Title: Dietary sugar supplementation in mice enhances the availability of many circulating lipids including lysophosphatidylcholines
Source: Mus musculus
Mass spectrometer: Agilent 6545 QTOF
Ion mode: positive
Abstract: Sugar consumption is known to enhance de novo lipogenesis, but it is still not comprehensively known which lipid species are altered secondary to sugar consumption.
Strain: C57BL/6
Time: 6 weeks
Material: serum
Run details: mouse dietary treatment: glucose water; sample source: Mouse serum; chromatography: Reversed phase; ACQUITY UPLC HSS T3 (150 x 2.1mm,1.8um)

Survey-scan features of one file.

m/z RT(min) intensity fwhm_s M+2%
171.2 1.79 3.5e3 5 -
384.3 1.80 3.4e3 7 -
583.4 1.82 2.2e3 10 -
159.0 1.85 3.7e3 319 -
177.0 1.86 8.8e3 322 -
713.4 1.87 1.8e3 5 -
228.2 1.88 2.2e3 7 -
387.2 1.89 1.6e5 1 -
442.3 1.91 4.9e3 7 -
489.3 1.91 3.5e3 2 -
404.2 1.92 1.8e5 2 -
476.3 1.93 4.2e3 2 -
460.3 1.94 5.9e3 3 6
404.2 1.96 2.2e5 5 2
281.1 1.96 1.9e4 8 -
488.3 1.96 1.9e4 9 -
369.2 1.96 1.5e4 8 -
503.3 1.96 4.3e3 6 -
263.1 1.96 2.9e3 8 -
387.2 1.97 1.3e6 8 3
474.3 1.97 1.5e5 8 3
267.1 1.97 1.4e5 7 2
790.4 1.97 3.9e4 6 9
431.2 1.97 3.0e4 9 4
409.2 1.97 2.3e4 9 4
425.1 1.97 1.7e4 8 10
265.1 1.97 2.4e3 8 -
811.3 1.97 2.0e3 6 -
249.1 1.97 6.1e3 7 -
795.3 1.97 5.0e3 6 -
390.2 1.98 3.5e3 8 -
370.2 1.98 3.3e3 7 -
500.4 2.06 3.3e3 8 -
426.3 2.07 1.9e3 8 -
274.3 2.13 2.5e3 7 -
558.4 2.22 2.2e3 9 -
172.2 2.22 2.0e3 5 -
244.3 2.23 2.3e3 7 -
343.3 2.28 5.2e3 6 -
240.2 2.29 2.6e3 6 -
302.2 2.36 1.8e3 7 -
272.3 2.37 1.9e3 4 -
226.3 2.38 3.2e3 7 -
550.9 2.38 1.8e3 179 -
409.2 2.40 2.3e3 7 -
267.1 2.41 3.3e3 7 -
387.2 2.46 9.3e3 7 -
474.3 2.46 5.6e3 7 -
320.3 2.46 3.2e3 8 -
488.3 2.48 3.7e3 7 -
572.9 2.48 1.7e3 400 -
379.2 2.49 1.9e3 6 -
237.1 2.50 4.6e3 7 -
370.3 2.60 1.9e3 8 -
231.2 2.63 2.4e3 5 -
304.3 2.65 2.9e3 9 -
230.2 2.70 3.6e3 8 -
288.3 2.72 5.3e3 3 -
456.3 2.77 4.0e3 8 -
470.3 2.80 3.2e3 7 -
369.2 2.80 5.6e3 7 -
219.2 2.80 5.4e3 7 -
280.2 2.81 6.2e3 7 -
374.9 2.81 1.9e3 308 -
327.1 2.86 3.4e3 7 -
352.9 3.02 3.1e3 194 -
542.3 3.08 1.5e4 6 7
264.2 3.09 2.1e3 6 -
371.3 3.15 1.7e3 3 -
468.3 3.28 2.2e3 8 -
518.3 3.30 1.0e4 7 6
494.3 3.32 3.4e3 8 -
286.3 3.37 1.9e3 10 -
568.3 3.45 3.9e4 7 6
494.3 3.57 2.6e4 8 4
616.5 3.62 1.7e3 3 -
544.3 3.64 4.1e4 7 4
314.3 3.67 5.3e3 9 -
568.3 3.67 2.6e5 7 4
616.5 3.70 2.0e3 8 -
184.1 3.71 3.6e3 11 -
268.3 3.71 1.9e3 13 -
520.3 3.74 5.2e4 7 4
572.4 3.75 3.0e3 8 -
332.3 3.78 2.0e3 11 -
528.4 3.81 3.9e3 3 -
616.2 3.83 2.8e4 10 7
528.4 3.84 4.8e3 5 -
526.3 3.84 3.4e3 8 -
544.3 3.90 3.4e5 8 4
484.4 3.90 6.1e3 8 -
655.3 3.92 2.5e3 11 -
440.4 3.99 6.7e3 8 -
520.3 4.03 3.8e5 8 3
542.3 4.03 1.9e3 7 -
396.3 4.05 5.0e3 8 -
379.3 4.06 1.9e3 8 -
371.2 4.12 5.4e3 8 -
502.3 4.12 2.6e3 8 -
335.3 4.14 2.9e3 8 -
352.3 4.14 2.4e3 7 -
570.4 4.16 2.4e3 7 -
291.3 4.21 2.2e3 7 -
546.4 4.30 3.5e3 7 -
369.1 4.40 2.4e3 8 -
372.3 4.52 3.4e3 9 -
330.3 4.52 1.7e3 11 -
496.3 4.53 4.2e4 7 -
184.1 4.53 2.7e3 8 -
369.2 4.61 3.2e3 9 -
546.4 4.62 2.2e4 7 6
490.2 4.62 8.5e3 10 -
678.5 4.62 2.1e3 9 -
576.3 4.63 3.8e4 9 -
489.2 4.64 3.0e4 9 -
506.3 4.64 7.3e3 9 -
590.3 4.64 6.9e3 9 -
249.1 4.65 3.4e3 9 -
578.3 4.65 2.4e3 10 -
577.3 4.69 1.3e4 10 -
507.3 4.69 2.4e3 9 -
655.3 4.69 2.1e3 11 -
634.5 4.69 1.7e3 11 -
556.4 4.73 2.1e3 14 -
590.4 4.81 2.0e3 9 -
512.4 4.89 2.5e3 16 -
518.3 4.93 1.8e3 7 -
496.3 4.94 3.2e5 8 3
184.1 4.95 2.2e3 9 -
468.4 4.96 2.3e3 16 -
522.4 4.97 1.5e4 8 5
424.4 5.07 1.9e3 16 -
546.4 5.13 2.0e3 8 -
282.3 5.14 4.7e3 26 -
454.3 5.17 5.2e3 7 -
426.4 5.19 2.3e3 9 -
281.2 5.30 2.8e3 10 -
321.2 5.30 2.1e3 11 -
522.4 5.37 1.7e5 8 3
614.5 5.47 1.8e3 25 -
282.3 5.47 5.3e3 20 -
570.5 5.56 2.0e3 24 -
282.3 5.57 5.8e3 9 -
321.2 5.61 2.2e3 6 -
526.4 5.65 2.4e3 24 -
282.3 5.76 5.5e3 6 -
482.4 5.77 2.1e3 15 -
314.2 5.79 2.5e3 7 -
321.2 5.83 2.3e3 8 -
438.4 5.86 1.9e3 15 -
482.4 5.87 1.8e3 2 -
482.4 5.90 1.8e3 2 -
356.4 6.02 3.7e3 13 -
336.3 6.24 3.4e3 8 -
576.3 6.39 3.6e3 6 -
590.3 6.39 2.6e3 6 -
433.2 6.43 1.7e3 6 -
352.3 6.52 3.3e3 10 -
439.4 6.53 2.1e3 9 -
524.4 6.72 3.7e3 7 -
524.4 7.22 3.1e4 7 5
654.3 7.45 2.0e5 6 5
724.4 7.45 9.8e4 6 6
637.3 7.45 8.6e4 6 5
738.4 7.45 4.8e4 6 7
659.3 7.45 1.7e4 7 6
681.3 7.45 9.4e3 7 8
675.3 7.45 2.9e3 8 16
752.4 7.46 2.0e3 7 -
482.3 7.56 3.5e3 7 -
430.4 7.66 1.7e3 7 -
256.3 7.67 3.7e3 10 -
283.3 7.70 1.8e3 70 -
440.4 7.95 5.7e3 2 -
440.4 8.03 2.2e4 6 4
336.3 8.09 2.0e3 7 -
354.3 8.09 3.4e3 6 -
441.4 8.10 2.8e3 6 -
376.3 8.10 2.5e3 6 -
283.3 8.48 2.2e3 60 -
430.4 8.87 2.7e3 6 -
473.4 8.94 2.4e3 6 -
473.4 9.49 3.6e3 8 -
408.3 9.49 2.3e3 7 -
654.3 9.83 2.3e3 6 -
724.4 9.83 2.3e3 6 -
738.4 9.83 1.8e3 5 -
256.3 10.22 2.7e3 11 -
396.9 10.23 2.2e3 39 -
282.3 10.24 1.7e4 11 -
199.0 10.24 4.3e3 36 -
304.3 10.24 3.5e3 8 -
220.9 10.24 3.5e3 140 -
418.9 10.24 2.2e3 22 -
284.3 10.26 1.1e4 6 -
681.5 10.52 1.8e3 7 -
310.3 10.58 2.4e4 7 3
619.6 10.59 1.8e3 5 -
332.3 10.63 3.0e3 4 -
659.5 10.64 2.2e3 6 -
423.3 10.68 1.9e3 5 -
637.5 10.71 2.0e3 6 -
615.5 10.82 1.8e3 7 -
593.4 10.92 1.9e3 8 -
310.3 10.98 7.6e3 7 -
571.4 11.01 1.8e3 7 -
298.3 11.02 1.8e3 7 -
468.4 11.03 1.4e4 7 6
458.4 11.58 1.9e3 7 -
413.3 11.60 2.0e3 6 -
478.4 11.61 1.8e3 7 -
536.4 11.84 1.8e3 6 -
393.3 11.85 8.1e3 5 4
371.3 11.86 8.1e3 6 -
458.4 11.87 3.0e3 6 -
724.4 12.31 2.6e3 2 -
417.2 12.32 2.6e3 6 -
708.4 12.37 3.0e5 6 6
722.4 12.37 1.9e5 6 6
638.3 12.37 8.5e4 5 5
621.3 12.37 7.8e4 5 5
643.3 12.37 4.0e4 6 5
736.4 12.37 1.1e4 6 12
665.4 12.37 6.4e3 6 10
1263.6 12.37 3.4e3 4 28
694.4 12.37 3.1e3 6 11
659.3 12.38 6.1e3 7 16
540.4 12.55 6.8e3 6 -
312.3 12.70 2.8e4 5 3
282.3 12.70 1.1e4 9 -
334.3 12.70 7.2e3 4 -
304.3 12.70 3.4e3 6 -
256.3 12.70 1.8e3 10 -
360.3 12.76 3.9e4 8 3
382.4 12.76 2.8e3 9 -
619.6 12.79 3.5e3 8 19
338.3 12.80 6.2e5 3 -
697.7 12.80 7.1e3 9 13
268.3 12.81 2.1e3 7 -
536.4 12.82 2.1e3 6 -
184.2 12.82 1.9e3 8 -
156.1 12.83 2.0e3 7 -
338.3 12.84 8.1e5 4 2
675.7 12.84 3.8e5 6 9
212.2 12.84 2.4e3 7 -
303.3 12.84 2.2e3 6 -
321.3 12.85 1.0e4 6 -
198.2 12.85 2.4e3 6 -
240.2 12.85 2.3e3 6 -
254.2 12.85 2.3e3 6 -
170.2 12.85 2.2e3 7 -
226.2 12.85 2.3e3 6 -
675.7 13.21 4.9e4 4 8
321.3 13.21 2.9e3 6 -
338.3 13.22 2.1e5 6 2
360.3 13.22 5.4e3 6 -
697.7 13.22 2.3e3 6 -
642.4 13.29 3.8e3 5 -
712.5 13.30 3.3e3 5 11
643.4 13.32 1.7e3 6 -
506.4 13.47 2.2e3 23 -
441.3 13.58 2.0e3 24 -
242.9 13.86 2.2e3 257 -
801.6 14.20 2.4e4 5 10
822.5 14.20 1.1e4 6 19
806.5 14.20 2.7e3 5 17
828.6 14.21 3.1e3 5 18
219.2 14.21 2.2e3 6 -
804.6 14.58 2.5e3 7 19
606.5 14.74 1.9e3 6 -
881.5 14.76 2.8e3 5 13
599.5 14.77 2.4e3 5 -
876.6 14.77 2.1e3 6 -
679.7 14.80 5.2e3 5 11
340.4 14.81 5.5e4 6 3
638.4 14.83 3.1e3 6 13
652.5 14.83 1.8e3 6 -
366.4 14.84 1.3e4 5 5
705.7 14.84 1.8e3 4 -
568.5 14.89 3.6e3 6 11
429.4 14.95 3.8e3 7 -
522.5 14.95 2.4e3 5 -
780.6 14.96 2.4e3 8 -
536.5 14.96 1.7e3 6 -
740.5 14.98 3.1e3 6 16
670.5 14.98 2.7e3 6 -
1400.8 15.17 1.9e3 6 -
756.6 15.18 4.5e3 14 17
366.4 15.18 3.2e3 6 -
1422.8 15.18 2.0e3 5 28
780.6 15.28 8.8e3 7 -
806.6 15.29 3.4e3 8 17
318.3 15.39 2.0e3 6 -
782.6 15.50 2.8e3 10 17
756.6 15.67 4.4e3 10 -
704.6 15.70 2.8e3 2 -
757.6 15.70 2.2e3 11 -
725.6 15.75 4.9e3 5 12
703.6 15.76 2.1e4 6 8
806.6 15.80 9.2e5 3 12
845.5 15.81 2.5e3 10 -
829.1 15.81 4.4e3 8 -
828.6 15.82 1.0e5 9 8
1612.1 15.82 6.2e3 4 -
1634.1 15.82 3.1e3 6 -
1231.8 15.82 2.5e3 6 -
1231.3 15.82 1.9e3 6 29
782.6 15.82 1.9e3 9 -
1004.5 15.84 2.8e3 10 -
896.5 15.85 4.8e3 10 17
844.5 15.86 5.3e3 10 -
913.5 15.86 2.6e3 11 -
832.6 15.94 2.4e4 3 -
738.6 15.96 2.0e3 6 -
854.6 15.98 7.2e3 7 14
832.6 15.99 4.0e4 4 -
931.5 16.07 2.3e3 4 -
832.6 16.08 6.8e4 4 9
806.6 16.09 8.8e4 5 -
909.6 16.09 2.7e4 5 11
729.6 16.09 2.6e3 4 12
732.6 16.10 3.1e4 5 8
782.6 16.10 6.8e5 2 -
974.7 16.11 5.5e3 5 15
988.7 16.11 2.5e3 5 20
904.6 16.12 1.1e5 5 10
627.5 16.12 8.9e4 5 7
887.6 16.12 6.0e4 5 10
786.6 16.12 1.9e3 2 -
782.6 16.15 1.5e6 4 11
764.5 16.15 2.3e3 6 -
1564.1 16.18 1.4e4 4 -
804.6 16.23 6.4e4 6 -
820.5 16.23 3.6e3 5 20
872.5 16.23 3.0e3 5 16
805.1 16.24 2.2e3 5 -
722.6 16.30 4.3e3 2 -
761.6 16.30 2.3e3 2 -
830.6 16.31 8.0e3 7 26
722.6 16.34 7.6e3 6 12
808.6 16.34 8.6e4 7 8
761.6 16.35 1.1e4 3 -
700.6 16.36 6.8e3 5 12
956.5 16.37 1.9e3 11 17
758.6 16.38 1.0e6 7 10
1516.1 16.38 8.1e3 5 -
1538.1 16.39 3.8e3 6 -
1159.8 16.39 2.6e3 6 -
848.5 16.39 5.3e3 12 12
780.6 16.40 9.2e4 10 -
796.5 16.40 4.8e3 11 -
1159.3 16.40 1.8e3 6 -
781.1 16.41 4.0e3 8 -
865.5 16.43 2.3e3 18 -
784.6 16.52 1.5e5 2 -
740.5 16.56 4.3e3 4 19
822.5 16.56 2.0e3 12 18
820.6 16.57 4.0e3 6 17
790.6 16.57 3.2e3 13 -
806.6 16.58 1.0e5 8 -
804.6 16.58 6.5e3 9 -
828.6 16.58 2.1e3 9 -
784.6 16.59 3.8e5 10 10
782.6 16.59 4.8e4 8 -
684.6 16.59 4.4e3 6 -
698.6 16.59 1.7e3 7 -
726.6 16.60 1.7e3 3 19
651.6 16.61 2.0e4 7 9
597.5 16.61 1.6e4 5 -
911.6 16.61 1.1e4 5 15
629.6 16.61 8.3e3 6 12
906.6 16.61 6.9e3 6 -
370.4 16.61 6.4e3 9 -
889.6 16.61 5.0e3 6 16
748.6 16.61 3.7e3 6 16
177.0 16.61 2.0e3 9 -
369.4 16.62 2.4e4 9 4
368.4 16.62 9.8e3 5 5
816.6 16.62 3.7e3 7 -
409.3 16.62 2.7e3 5 -
390.4 16.62 2.2e3 5 -
677.6 16.63 6.8e3 7 -
832.6 16.63 2.7e3 7 -
834.6 16.63 2.6e3 9 29
282.3 16.64 7.6e3 14 -
808.6 16.65 9.4e4 7 8
796.6 16.65 2.9e3 6 18
792.6 16.66 1.9e4 5 12
830.6 16.66 1.3e4 6 -
766.5 16.66 7.3e3 5 17
429.4 16.66 5.5e3 6 -
814.6 16.67 4.3e3 5 -
746.6 16.70 2.0e3 7 -
818.6 16.80 2.5e3 7 21
766.6 16.82 2.5e3 3 -
748.5 16.84 1.2e4 6 13
770.5 16.84 4.5e3 6 12
774.5 16.96 2.8e3 7 -
629.6 16.99 2.4e3 5 -
911.6 16.99 1.9e3 6 19
